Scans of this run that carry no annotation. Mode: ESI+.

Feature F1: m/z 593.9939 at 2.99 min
591.2827 5.8
471.2437 15.3
470.2408 51.6
345.1634 27.1
344.1550 6.9
221.1269 7.3
180.0931 10.5
177.1031 36.3
168.0957 6.4
166.0810 10.2
155.0903 8.8
146.0855 10.1
144.0691 10.2
134.0813 5.9
133.0792 100.0
124.0740 34.7
117.0837 6.4
102.0628 30.2
89.0554 70.9
87.0401 13.7
80.0506 17.2
73.0251 16.7

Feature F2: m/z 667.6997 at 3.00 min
664.9929 4.9
664.6603 5.6
221.1266 9.8
210.1053 5.2
188.0933 8.6
177.1029 48.4
175.0867 4.6
168.0975 4.4
166.0815 13.9
155.0908 11.5
146.0862 12.6
144.0695 16.6
134.0823 7.5
133.0791 100.0
131.0634 6.7
124.0743 28.7
117.0850 5.4
102.0626 27.2
89.0555 67.2
87.0399 13.5
80.0508 11.1
73.0249 10.9

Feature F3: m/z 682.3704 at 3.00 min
679.6692 5.0
679.3355 6.7
221.1270 9.7
210.1056 5.0
188.0934 9.0
178.1062 4.4
177.1032 45.7
175.0870 5.2
166.0815 15.2
155.0909 11.3
146.0862 13.5
144.0697 17.7
134.0827 6.6
133.0790 100.0
131.0629 6.8
124.0743 26.1
117.0847 4.6
102.0625 24.9
89.0555 57.7
87.0398 11.2
80.0508 9.9
73.0252 9.1

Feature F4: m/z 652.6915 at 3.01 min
650.3209 5.2
221.1265 8.8
210.1053 3.6
188.0936 5.8
178.1067 4.2
177.1028 39.6
175.0864 4.9
168.0975 3.8
166.0819 9.2
155.0907 11.8
146.0863 14.6
144.0695 13.0
134.0826 6.9
133.0791 100.0
131.0630 5.4
124.0743 32.2
117.0847 5.8
102.0624 29.4
89.0555 65.8
87.0398 12.9
80.0505 12.5
73.0251 11.7

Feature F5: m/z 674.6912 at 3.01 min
673.0052 20.1
672.6680 18.7
657.3345 6.0
481.2364 6.5
437.2123 6.9
221.1271 14.6
188.0930 10.6
177.1028 57.9
166.0811 24.2
155.0918 6.8
146.0861 15.5
144.0694 32.1
134.0821 8.0
133.0791 100.0
131.0640 7.8
124.0743 24.4
103.0338 7.6
102.0624 19.2
89.0553 63.0
87.0396 9.6
80.0506 8.2
73.0249 6.6

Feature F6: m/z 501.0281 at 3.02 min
437.2138 3.9
380.3119 5.5
221.1275 5.7
210.1018 4.2
180.0928 12.7
177.1034 33.9
174.0631 4.8
159.0925 4.0
152.0512 4.8
146.0857 12.5
144.0688 5.4
139.0448 4.1
134.0822 7.4
133.0790 100.0
131.0628 6.6
124.0744 29.6
111.0676 4.8
102.0628 41.7
89.0554 98.2
87.0401 17.8
80.0505 26.4
73.0251 38.3

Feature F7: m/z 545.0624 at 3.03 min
481.2470 3.3
221.1316 6.3
178.1099 3.9
177.1065 38.0
175.0901 3.8
168.1018 3.8
166.0846 5.2
155.0940 7.0
146.0890 13.8
144.0724 9.0
134.0853 6.3
133.0818 100.0
131.0653 5.7
124.0768 35.3
117.0872 4.2
111.0692 3.4
102.0646 38.1
90.0606 4.3
89.0573 83.6
87.0418 15.7
80.0524 19.0
73.0266 28.0

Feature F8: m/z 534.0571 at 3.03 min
525.2719 4.0
437.2208 3.7
221.1321 6.5
182.1122 3.7
177.1066 35.6
175.0909 3.9
168.1007 4.4
155.0942 7.1
146.0892 12.6
144.0724 7.3
134.0852 6.3
133.0816 100.0
131.0648 6.5
124.0767 33.4
117.0876 3.8
111.0690 4.0
102.0644 40.3
90.0607 4.9
89.0572 90.0
87.0417 16.5
80.0524 21.8
73.0266 29.4

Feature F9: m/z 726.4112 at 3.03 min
723.7088 4.3
723.3738 4.7
221.1313 10.1
210.1099 5.4
188.0973 8.7
177.1063 44.6
175.0903 5.9
168.1015 5.3
166.0844 14.3
155.0938 13.5
146.0888 14.2
144.0724 16.2
134.0846 7.4
133.0817 100.0
131.0660 6.8
124.0767 27.8
117.0873 5.6
102.0645 23.2
89.0573 54.3
87.0417 11.9
80.0523 8.1
73.0266 7.7

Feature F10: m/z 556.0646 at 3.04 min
525.2729 3.2
221.1321 5.7
178.1097 3.9
177.1064 36.0
175.0897 3.4
168.1011 3.7
166.0846 5.3
155.0940 7.0
146.0891 13.0
144.0723 7.6
134.0852 6.1
133.0817 100.0
131.0653 5.9
124.0765 33.9
117.0870 4.9
111.0698 3.3
102.0646 39.2
90.0605 3.7
89.0572 81.8
87.0417 15.7
80.0523 19.6
73.0266 26.5

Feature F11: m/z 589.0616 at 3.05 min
221.1221 7.2
188.0893 3.3
178.1021 3.0
177.0991 40.0
175.0830 3.8
168.0943 4.4
166.0776 6.2
155.0876 9.0
146.0830 14.1
144.0664 9.9
134.0794 7.2
133.0761 100.0
131.0601 6.3
124.0715 36.1
117.0826 5.2
111.0647 3.6
102.0603 36.9
90.0571 3.5
89.0535 77.5
87.0380 15.3
80.0490 17.2
73.0236 21.6

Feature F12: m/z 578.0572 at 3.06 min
221.1226 7.2
188.0895 2.9
178.1028 3.5
177.0990 37.6
175.0828 3.6
168.0947 3.8
166.0776 4.7
155.0875 9.5
146.0831 16.0
144.0665 7.2
134.0795 6.9
133.0762 100.0
131.0603 6.7
124.0716 37.8
117.0825 5.0
111.0647 4.3
102.0603 38.0
90.0564 4.4
89.0535 78.2
87.0380 15.9
80.0490 19.0
73.0235 23.2

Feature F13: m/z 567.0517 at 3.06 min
221.1213 5.2
178.1022 3.4
177.0990 34.0
175.0833 4.0
166.0784 4.0
159.0892 3.9
155.0876 8.0
146.0831 14.7
144.0665 5.4
134.0797 7.0
133.0761 100.0
131.0606 5.6
124.0713 39.9
117.0823 4.8
113.0522 3.3
111.0647 3.8
102.0603 43.1
90.0569 3.9
89.0535 84.3
87.0380 15.9
80.0490 19.0
73.0235 24.5

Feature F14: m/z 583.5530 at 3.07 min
569.2728 7.1
525.2498 5.5
481.2283 5.9
437.2032 7.9
393.1801 6.6
349.1573 6.2
221.1221 9.1
177.0989 43.6
168.0945 7.1
166.0778 10.1
155.0871 6.3
146.0828 18.7
144.0666 17.3
134.0794 5.4
133.0762 100.0
131.0600 7.5
124.0716 37.2
102.0603 37.4
89.0535 79.7
87.0380 14.6
80.0490 18.0
73.0234 19.0

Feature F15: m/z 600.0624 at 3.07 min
221.1220 7.1
178.1027 3.4
177.0992 39.4
175.0833 3.8
168.0942 3.8
166.0775 5.3
155.0875 10.6
146.0830 17.0
144.0662 7.2
134.0792 6.7
133.0761 100.0
131.0602 6.2
124.0715 37.0
117.0824 5.0
113.0516 3.3
111.0647 3.4
102.0602 38.1
90.0570 4.0
89.0535 73.5
87.0380 15.0
80.0489 17.2
73.0236 21.1

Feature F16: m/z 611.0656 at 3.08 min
305.1580 5.1
303.1437 4.3
221.1187 4.9
181.0887 10.0
180.0858 100.0
177.0959 30.9
175.0805 3.4
168.0912 3.4
155.0852 7.7
146.0804 12.2
144.0641 4.5
134.0773 4.7
133.0739 81.0
131.0579 5.5
124.0695 30.7
117.0809 3.8
111.0628 3.2
102.0586 33.7
89.0520 58.3
87.0366 12.8
80.0476 13.5
73.0223 15.5

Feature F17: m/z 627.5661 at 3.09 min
569.2628 4.9
525.2413 5.1
481.2200 5.2
437.1960 5.7
393.1734 5.4
221.1180 10.8
177.0960 43.8
168.0916 6.2
166.0746 10.0
155.0849 7.9
146.0807 17.6
144.0638 18.3
134.0773 6.5
133.0740 100.0
131.0583 6.5
124.0696 36.4
117.0802 5.1
102.0584 35.9
89.0520 73.4
87.0366 14.5
80.0477 14.6
73.0225 17.8

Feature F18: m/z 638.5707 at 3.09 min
569.2620 4.6
481.2182 5.2
437.1963 6.5
393.1739 4.9
221.1185 9.3
188.0864 5.3
177.0962 43.9
168.0917 7.2
166.0754 10.6
155.0851 7.9
146.0807 16.6
144.0639 16.1
134.0772 6.1
133.0740 100.0
131.0581 6.4
124.0695 35.2
117.0803 5.0
102.0587 35.1
89.0520 72.8
87.0366 14.6
80.0476 15.3
73.0223 14.8

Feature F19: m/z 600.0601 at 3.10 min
474.2003 3.1
221.1189 5.2
180.0862 4.5
177.0961 37.7
168.0908 4.9
159.0869 3.1
155.0853 10.6
146.0808 13.5
144.0639 4.7
134.0770 7.4
133.0742 100.0
131.0584 4.8
124.0695 36.0
117.0809 4.1
113.0497 4.2
111.0634 3.8
102.0587 47.3
90.0558 4.4
89.0520 84.6
87.0366 18.0
80.0477 20.3
73.0223 24.5

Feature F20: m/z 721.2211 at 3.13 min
221.1491 7.9
199.1347 3.6
178.1240 3.6
177.1206 41.2
175.1046 5.4
168.1150 6.0
155.1064 14.0
146.1006 18.9
134.0960 7.2
133.0923 100.0
131.0765 6.9
124.0866 38.8
117.0967 6.0
115.0808 3.1
113.0654 4.0
111.0779 3.1
102.0727 33.9
90.0679 3.2
89.0644 61.7
87.0486 14.9
80.0588 13.1
73.0324 13.1

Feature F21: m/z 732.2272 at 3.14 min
221.1489 8.1
199.1343 3.7
178.1238 3.8
177.1205 42.3
175.1048 5.3
168.1148 5.9
159.1092 3.7
155.1064 14.6
146.1008 19.9
134.0958 6.6
133.0922 100.0
131.0763 7.2
124.0867 39.2
117.0965 5.9
115.0812 2.9
113.0653 4.1
111.0782 3.1
102.0726 33.0
89.0643 58.4
87.0486 13.6
80.0588 11.6
73.0324 11.8

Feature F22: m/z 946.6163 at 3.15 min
265.1770 5.0
221.1494 13.9
199.1354 6.7
178.1245 4.3
177.1206 50.1
175.1051 8.6
168.1147 7.7
161.1253 3.7
159.1091 5.1
155.1065 16.1
146.1006 17.7
134.0957 7.4
133.0923 100.0
131.0766 9.3
124.0867 25.4
117.0968 8.3
113.0655 4.9
102.0726 22.4
89.0643 53.1
87.0488 15.0
80.0588 5.8
73.0325 5.5

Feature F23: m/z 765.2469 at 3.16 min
221.1476 7.9
199.1339 3.8
178.1228 3.5
177.1198 42.7
175.1038 6.0
168.1142 6.3
159.1086 3.3
155.1059 14.6
146.1001 19.5
134.0952 6.8
133.0917 100.0
131.0759 8.0
124.0862 37.9
117.0964 7.1
113.0649 4.6
111.0777 3.1
102.0722 32.3
90.0672 3.3
89.0639 60.0
87.0482 15.0
80.0583 11.8
73.0322 11.3

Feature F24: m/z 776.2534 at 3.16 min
221.1481 8.5
199.1339 4.4
178.1233 3.7
177.1199 43.5
175.1040 6.4
168.1144 7.0
159.1084 3.5
155.1058 15.6
146.1001 20.1
134.0951 6.7
133.0917 100.0
131.0760 7.6
124.0861 37.1
117.0963 6.4
115.0807 3.0
113.0648 4.3
111.0777 3.1
102.0722 32.2
89.0640 54.6
87.0483 14.5
80.0583 10.6
73.0322 10.0

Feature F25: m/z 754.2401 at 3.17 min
221.1479 7.0
199.1342 4.4
178.1231 3.4
177.1198 40.5
175.1043 5.8
168.1142 6.3
159.1088 3.2
155.1059 13.9
146.1002 19.8
134.0953 5.9
133.0917 100.0
131.0759 7.5
124.0860 41.3
117.0964 6.5
115.0805 2.8
113.0651 3.6
111.0779 3.2
102.0723 38.4
89.0640 56.9
87.0482 13.0
80.0584 13.2
73.0325 10.4

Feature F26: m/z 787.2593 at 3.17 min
221.1480 9.2
199.1343 3.8
178.1234 3.3
177.1199 43.2
175.1040 6.5
168.1143 7.3
159.1087 3.5
155.1058 15.3
146.1002 20.0
134.0955 7.2
133.0918 100.0
131.0760 8.1
124.0861 35.9
117.0964 7.3
115.0806 3.4
113.0646 4.5
111.0778 2.8
102.0722 30.9
89.0639 56.7
87.0483 14.9
80.0585 10.5
73.0321 10.2

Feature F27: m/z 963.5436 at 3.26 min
265.1540 4.9
221.1299 14.2
199.1173 6.7
190.1128 4.9
177.1053 51.9
175.0896 10.0
168.1004 10.3
166.0835 5.2
155.0932 13.6
146.0880 20.2
144.0713 6.1
134.0841 6.0
133.0808 100.0
131.0650 9.6
124.0759 29.5
117.0867 9.3
113.0556 5.9
102.0637 21.0
89.0566 49.5
87.0411 14.7
80.0518 6.4
73.0261 6.4

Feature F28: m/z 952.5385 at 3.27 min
265.1542 4.7
221.1296 13.6
199.1175 6.2
177.1054 50.6
175.0896 9.0
168.1004 9.7
166.0836 5.0
159.0954 4.5
155.0929 12.3
146.0882 21.5
144.0715 5.5
134.0844 6.5
133.0808 100.0
131.0652 9.5
124.0759 29.6
117.0868 8.0
113.0553 5.8
102.0637 23.1
89.0567 50.5
87.0412 13.3
80.0518 5.8
73.0259 5.6

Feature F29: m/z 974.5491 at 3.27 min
221.1296 14.0
199.1177 5.7
188.0959 4.8
177.1053 52.0
175.0891 8.8
168.1005 9.1
166.0838 5.9
159.0954 4.4
155.0928 12.7
146.0882 20.5
144.0712 6.7
134.0844 6.5
133.0807 100.0
131.0651 10.0
124.0759 27.8
117.0868 10.1
113.0554 5.6
102.0637 19.4
89.0566 47.3
87.0410 13.2
80.0517 5.8
73.0262 5.0

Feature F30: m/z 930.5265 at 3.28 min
265.1527 5.1
221.1303 12.4
199.1179 6.2
190.1125 4.7
177.1052 46.4
175.0894 8.1
168.1004 9.4
166.0839 6.5
155.0935 13.7
146.0878 18.8
144.0710 5.8
134.0837 5.3
133.0807 100.0
131.0651 8.2
124.0760 30.8
117.0866 7.8
113.0552 5.6
102.0639 23.6
89.0567 48.5
87.0407 15.8
80.0520 8.2
73.0266 5.1

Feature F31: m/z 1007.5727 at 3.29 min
265.1562 5.7
221.1311 13.2
199.1187 6.5
190.1142 5.2
188.0969 6.8
177.1066 50.1
175.0908 10.5
168.1014 10.5
166.0845 9.9
155.0942 11.5
146.0891 18.8
144.0723 9.7
134.0850 6.0
133.0817 100.0
131.0663 8.6
124.0767 27.0
117.0872 8.6
113.0562 6.3
102.0646 18.8
89.0573 50.8
87.0419 14.6
73.0263 5.3

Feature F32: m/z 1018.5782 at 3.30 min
221.1313 15.8
210.1089 5.7
199.1189 5.6
188.0975 7.8
177.1064 49.9
175.0906 9.4
168.1022 9.5
166.0850 10.1
159.0965 5.3
155.0941 11.4
146.0890 18.5
144.0723 11.8
134.0852 7.0
133.0819 100.0
131.0661 9.3
124.0770 25.3
117.0872 10.6
113.0563 6.0
102.0647 17.3
89.0572 50.7
87.0418 13.3
80.0523 5.5

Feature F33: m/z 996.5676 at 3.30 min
265.1559 5.1
221.1308 15.4
190.1144 5.8
188.0972 7.4
177.1065 51.8
175.0911 9.5
168.1023 8.7
166.0849 8.3
161.1119 4.9
155.0943 12.9
146.0895 20.8
144.0726 12.4
134.0853 7.1
133.0816 100.0
131.0659 10.0
124.0768 26.5
117.0876 11.6
113.0564 6.7
102.0646 19.2
89.0571 50.6
87.0421 13.4
80.0525 5.9

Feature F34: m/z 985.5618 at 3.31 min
265.1555 6.2
232.1226 5.1
221.1308 15.3
199.1191 7.1
188.0973 6.8
177.1065 54.1
175.0903 9.9
168.1014 8.9
166.0849 11.2
155.0938 13.0
146.0887 19.1
144.0722 12.9
134.0850 7.6
133.0817 100.0
131.0663 9.2
124.0766 26.1
117.0869 11.3
113.0558 6.7
102.0645 21.8
89.0572 48.4
87.0415 14.0
80.0522 6.1

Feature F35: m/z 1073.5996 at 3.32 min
1071.5767 8.1
1071.2443 6.6
1070.9117 7.1
221.1310 17.5
210.1100 10.8
188.0969 11.5
177.1068 55.4
175.0905 9.4
168.1022 8.0
166.0846 17.5
155.0944 8.6
146.0893 17.1
144.0725 16.1
134.0854 7.5
133.0817 100.0
131.0665 10.2
124.0769 20.8
117.0875 11.4
113.0566 7.5
102.0643 15.8
89.0572 51.8
87.0416 13.6

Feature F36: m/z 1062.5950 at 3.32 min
1061.0729 6.2
265.1557 6.8
221.1318 16.0
210.1091 7.1
188.0971 10.9
177.1065 62.3
175.0904 9.6
168.1021 7.7
166.0850 19.7
159.0968 6.5
155.0943 8.1
146.0891 16.7
144.0723 16.2
134.0852 7.0
133.0818 100.0
131.0653 10.5
124.0769 22.2
117.0875 9.3
113.0561 6.1
102.0646 16.1
89.0574 46.6
87.0414 17.2

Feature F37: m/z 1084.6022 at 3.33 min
1084.5880 94.1
1083.0879 8.5
265.1559 7.2
232.1225 7.4
221.1315 17.8
210.1091 11.0
188.0964 13.9
177.1066 64.8
175.0907 8.8
168.1013 7.8
166.0846 20.7
155.0945 8.1
146.0893 16.6
144.0725 21.9
133.0820 100.0
131.0657 13.0
124.0765 16.8
117.0872 13.7
113.0562 7.5
102.0642 11.7
89.0572 49.3
87.0415 12.2

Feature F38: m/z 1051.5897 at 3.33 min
1050.0718 8.1
265.1559 8.8
232.1227 7.2
221.1318 21.8
210.1096 9.9
188.0971 11.8
178.1101 7.3
177.1067 58.3
175.0911 8.9
168.1015 8.9
166.0849 18.4
159.0972 6.9
146.0892 16.2
144.0728 17.7
133.0819 100.0
131.0670 9.2
124.0769 16.1
117.0873 9.0
113.0567 7.5
102.0646 16.3
89.0570 45.1
87.0416 13.3

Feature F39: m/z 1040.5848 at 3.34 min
439.3068 8.5
421.2990 8.1
254.1323 7.7
221.1312 12.4
210.1095 9.9
188.0975 14.6
177.1066 54.1
175.0913 10.1
168.1010 6.7
166.0842 15.2
157.0820 7.4
155.0948 8.4
146.0889 14.2
144.0724 20.5
134.0856 6.4
133.0816 100.0
131.0671 6.5
124.0767 18.7
117.0884 11.6
102.0643 13.3
89.0569 56.6
87.0421 15.7

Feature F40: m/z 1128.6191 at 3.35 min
1128.6112 100.0
265.1548 7.6
254.1341 7.0
232.1213 10.0
221.1298 18.9
210.1093 9.8
188.0971 14.4
177.1070 43.5
166.0851 15.7
159.0954 6.7
157.0795 7.9
155.0946 6.9
146.0884 12.6
144.0730 12.1
134.0856 6.9
133.0819 76.7
131.0661 10.9
124.0765 12.8
117.0868 9.9
89.0572 40.4
87.0407 13.4
80.0517 6.9

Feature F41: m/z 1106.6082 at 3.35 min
1106.5979 78.7
265.1565 11.6
232.1227 7.3
221.1307 18.0
210.1111 11.0
188.0963 15.2
178.1079 10.7
177.1062 56.5
175.0920 9.1
166.0844 28.8
155.0942 8.2
146.0896 12.8
144.0710 20.8
137.0556 7.2
133.0816 100.0
131.0672 7.3
124.0770 15.6
117.0864 10.4
115.0720 7.5
102.0646 13.5
89.0569 43.2
87.0410 12.8

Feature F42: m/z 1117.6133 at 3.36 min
1117.6053 68.7
1116.0950 8.8
1115.9358 63.6
1115.6068 82.9
1115.2678 100.0
1114.9330 67.2
1114.5918 14.8
221.1299 11.7
210.1080 8.7
199.1199 7.1
188.0970 9.5
177.1068 54.2
168.1013 6.7
166.0838 16.8
146.0894 19.1
144.0724 27.0
133.0814 73.8
124.0763 13.8
117.0869 14.1
102.0640 13.7
89.0566 55.8
87.0408 13.9

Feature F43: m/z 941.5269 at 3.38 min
941.5186 53.2
940.0134 7.6
939.5179 10.0
939.1813 9.8
232.1238 6.5
221.1336 15.2
210.1129 7.4
188.0987 7.4
177.1086 47.0
175.0926 11.6
168.1027 7.3
166.0865 16.2
155.0948 9.0
146.0905 20.9
144.0737 13.1
134.0860 7.0
133.0831 100.0
124.0779 20.7
117.0888 7.6
102.0655 21.3
89.0584 44.4
87.0425 23.5

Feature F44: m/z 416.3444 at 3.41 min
416.3448 100.0
399.3366 5.4
398.3347 14.0
295.1385 16.7
274.2201 3.5
273.2169 19.8
256.2109 2.7
255.2069 11.7
180.0988 1.4
173.1295 2.0
166.0843 3.2
162.1322 2.5
161.1298 19.0
159.1141 2.8
147.1134 3.6
135.1147 2.5
133.0988 2.0
130.0632 1.7
126.1244 2.2
124.1116 2.6
114.0905 1.5
107.0837 2.3

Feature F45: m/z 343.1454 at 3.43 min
325.1366 15.0
310.1116 25.2
295.0894 10.1
293.1115 13.0
226.2130 16.0
219.0962 36.0
205.0777 12.8
204.0739 35.2
192.1066 12.7
191.1026 71.1
191.0654 35.4
187.0713 10.8
177.0880 14.7
162.0625 12.5
159.0770 100.0
151.0715 57.5
151.0357 83.4
147.0401 16.5
137.0567 43.5
137.0200 23.1
131.0822 24.9
119.0463 13.1

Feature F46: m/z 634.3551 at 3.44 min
613.3268 6.4
569.3001 6.7
437.2249 6.6
221.1333 13.3
210.1111 8.7
188.0981 12.2
177.1081 49.2
168.1030 8.6
166.0863 18.4
155.0952 8.9
146.0903 22.2
144.0735 23.4
134.0866 6.6
133.0830 100.0
131.0671 7.3
124.0780 41.7
117.0887 6.9
102.0655 38.7
89.0580 67.8
87.0424 15.2
80.0531 14.1
73.0272 19.1

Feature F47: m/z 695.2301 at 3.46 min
553.1706 5.3
339.1141 5.3
335.1187 4.8
323.1194 4.9
321.1045 9.7
298.1071 8.2
297.1042 38.5
259.0900 11.5
231.0586 5.8
177.1071 12.7
166.0850 4.8
152.0385 9.1
151.0350 100.0
146.0899 5.5
144.0733 6.6
137.0561 25.6
133.0824 25.6
124.0773 7.9
115.0724 5.9
102.0648 8.3
89.0578 18.0
87.0420 5.3

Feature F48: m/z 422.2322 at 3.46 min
295.1366 2.6
293.1780 8.1
275.1684 3.2
181.1013 3.2
180.0972 25.6
169.1011 3.9
168.0974 40.8
150.0874 3.6
131.0646 10.4
130.0616 100.0
126.0879 2.0
108.0781 4.3

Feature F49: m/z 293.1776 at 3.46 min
233.1632 5.3
169.0998 6.9
168.0972 90.9
166.0809 4.1
159.1127 2.8
151.0885 3.9
150.0883 22.1
149.0922 5.1
133.0999 3.1
131.0826 2.9
126.0891 6.3
123.1013 2.9
122.0931 9.0
109.0801 7.1
108.0784 100.0
105.0671 3.4
93.0662 3.7
83.0853 5.8
81.0679 2.7

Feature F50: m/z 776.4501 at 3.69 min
774.8303 39.9
774.6314 47.2
774.4288 43.8
774.2289 22.5
486.2826 6.1
485.2791 30.5
484.2753 100.0
360.1960 5.1
359.1935 21.8
305.1823 11.1
303.1658 7.1
188.1004 5.6
181.1025 9.7
180.0999 89.3
177.1099 16.0
166.0878 9.7
146.0917 5.1
144.0752 8.4
133.0844 27.9
129.0896 41.0
124.0799 6.7
89.0591 12.4

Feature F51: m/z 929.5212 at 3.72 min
927.4999 17.7
926.7557 13.5
541.1692 16.6
221.1317 15.0
188.0987 12.7
177.1081 86.5
175.0920 14.3
166.0849 25.2
163.0704 22.4
155.0945 13.5
151.0364 23.7
146.0901 25.6
144.0746 15.8
133.0824 100.0
130.0900 14.6
129.0887 93.0
124.0778 39.8
117.0900 16.3
102.0652 22.5
89.0581 75.0
87.0425 21.4
80.0532 13.1

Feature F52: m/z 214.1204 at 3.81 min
214.1210 49.7
212.1036 7.4
199.1001 11.7
198.0933 7.3
195.0483 5.1
187.0713 5.0
185.0814 5.8
169.0962 5.6
165.0390 5.8
158.0284 5.4
156.0862 5.7
133.9271 5.1
128.0583 5.5
124.0474 4.9
123.0668 13.6
121.0880 48.6
120.0807 31.0
109.0515 100.0
108.0436 22.4
106.0641 22.3
103.0531 4.8
94.0600 4.8

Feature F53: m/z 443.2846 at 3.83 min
443.2844 100.0
441.3090 40.6
440.3103 1.1
425.3041 1.4
425.2738 1.2
424.2952 2.8
423.2981 5.1
301.1489 1.4
235.1050 1.2
187.1475 1.4
175.1099 1.6
173.1305 1.3
161.1308 1.2
151.0740 1.5
149.0940 2.4
147.1148 1.5
147.0647 1.1
145.1004 1.6
143.0819 1.3
131.0840 1.4
105.0696 1.1
95.0846 1.6

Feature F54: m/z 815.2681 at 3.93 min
663.2168 25.5
662.2134 21.7
499.1722 16.8
498.1615 18.2
497.1569 47.2
429.2402 13.3
427.2416 15.6
423.2663 14.6
413.2639 37.0
373.2717 17.5
327.0865 18.3
301.1062 14.4
259.0948 15.2
180.1028 16.8
177.1109 20.1
153.0539 65.6
151.0393 100.0
146.0935 12.3
144.0769 15.2
137.0577 12.6
133.0858 40.3
89.0601 21.8

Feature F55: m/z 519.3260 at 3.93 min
519.3276 100.0
517.3121 91.5
516.3020 7.1
501.3131 6.4
499.2980 8.3
466.2567 13.8
465.2495 34.8
449.2455 9.5
448.2449 32.3
447.2395 46.1
431.2406 11.1
430.2309 27.5
429.2309 56.2
411.2211 18.8
192.0474 6.2
177.1124 7.9
173.1336 6.9
151.0387 8.2
135.1155 8.3
133.0862 15.5
124.0817 8.1
89.0587 8.0

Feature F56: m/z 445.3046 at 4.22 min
445.3028 100.0
443.3131 5.0
443.2706 4.2
443.2410 5.1
301.2626 3.8
255.2112 3.6
211.1476 4.2
201.1625 3.7
191.1057 5.1
175.1121 4.3
161.1309 4.2
159.0670 3.6
153.1004 4.6
149.0965 4.3
142.9395 6.4
133.1046 5.0
119.0876 4.0
109.1008 9.6
105.0689 4.2
95.0845 3.6
83.0863 3.9
79.0557 3.7

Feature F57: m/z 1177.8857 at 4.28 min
786.5981 4.3
785.5917 10.2
767.5804 2.6
376.2916 3.6
375.2902 15.2
373.2755 3.6
359.2866 4.4
358.2829 27.1
357.2794 100.0
339.2683 6.1

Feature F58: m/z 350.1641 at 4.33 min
330.0420 12.4
316.0618 16.5
298.0521 16.3
262.0507 11.1
203.0820 6.3
197.0131 14.6
194.0746 6.5
193.9893 8.9
193.0159 6.5
179.0019 19.3
175.1117 34.9
161.9980 8.3
160.9917 35.9
159.0398 11.5
151.0749 7.6
151.0249 5.8
147.9855 8.3
138.0628 13.0
137.0595 100.0
133.0660 23.0
119.0878 6.3
107.0497 5.8

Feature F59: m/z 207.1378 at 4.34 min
198.0132 5.0
197.0124 22.0
180.0054 5.0
179.0013 59.7
175.1112 6.5
163.0007 4.1
161.9938 9.9
160.9915 100.0
152.9882 3.8
147.9816 4.6
142.0768 4.9
138.0656 9.5
137.0596 81.4
133.0639 7.3
131.0483 3.8
124.0484 9.4
123.0437 91.8
122.0360 16.5
105.0698 7.9
94.0419 4.7
91.0555 5.7
79.0543 3.9

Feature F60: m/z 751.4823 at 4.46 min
751.4810 100.0
749.6333 2.3
749.4328 3.5
749.2256 2.9
749.0210 4.0
748.8245 4.8
680.4670 2.9
679.4608 10.6
551.3077 1.7
232.1285 2.4
221.1381 2.7
210.1165 1.8
188.1033 5.0
180.1025 1.7
177.1129 5.2
168.1078 2.9
166.0916 4.5
144.0768 2.8
133.0860 18.5
124.0814 2.7
102.0682 4.8
89.0601 10.2

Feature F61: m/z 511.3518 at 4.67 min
511.3455 2.9
509.3336 3.4
385.2569 9.1
384.2534 26.7
294.1888 6.6
293.1861 26.3
275.1779 5.6
220.1781 17.1
219.1742 100.0
204.1453 2.1
203.1429 5.8
180.1004 3.0
169.1063 6.4
168.1024 50.4
150.0898 5.5
108.0806 3.9

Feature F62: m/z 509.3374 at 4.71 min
509.3353 11.6
386.2557 4.4
385.2577 25.0
384.2536 100.0
383.2461 4.3
329.1961 2.2
328.1905 8.6
126.0915 4.4

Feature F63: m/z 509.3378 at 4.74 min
509.3372 13.0
386.2603 3.3
385.2582 31.0
384.2533 100.0
383.2463 4.3
329.1946 2.8
328.1921 8.0
126.0923 2.9
